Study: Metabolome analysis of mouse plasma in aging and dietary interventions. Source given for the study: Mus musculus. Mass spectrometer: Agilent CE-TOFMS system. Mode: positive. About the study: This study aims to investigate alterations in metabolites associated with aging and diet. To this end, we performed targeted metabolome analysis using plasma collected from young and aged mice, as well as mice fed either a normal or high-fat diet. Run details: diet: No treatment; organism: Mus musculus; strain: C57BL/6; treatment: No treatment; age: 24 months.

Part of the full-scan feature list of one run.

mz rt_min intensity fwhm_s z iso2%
311.260 54.48 4.6e3 16 - -
355.287 54.50 5.7e3 7 - -
66.540 54.50 5.1e3 6 - -
97.216 54.55 2.8e3 5 - -
64.979 54.59 2.7e3 15 - -
64.022 54.60 2.8e3 6 - -
65.869 54.65 1.1e4 5 - -
66.024 54.65 8.9e3 8 - -
66.502 54.66 5.3e3 7 - -
66.983 54.66 3.3e3 11 - -
66.352 54.67 6.4e3 4 - -
68.020 54.67 4.2e3 25 - -
182.032 54.67 3.4e3 23 - -
66.380 54.68 6.6e3 8 - -
67.190 54.68 3.2e3 7 - -
67.020 54.71 3.3e3 7 - -
311.260 54.75 4.2e3 6 - -
311.254 54.76 4.7e3 22 - -
83.149 54.77 2.7e3 8 - -
487.365 54.78 3.1e3 9 - -
66.028 54.81 9.0e3 11 - -
93.053 54.82 5.0e3 9 - -
182.037 54.82 2.8e3 13 - -
66.422 54.85 6.0e3 5 - -
355.286 54.87 5.5e3 7 - -
133.039 54.90 1.2e4 7 - -
487.357 54.93 2.7e3 5 - -
66.408 54.96 6.1e3 5 - -
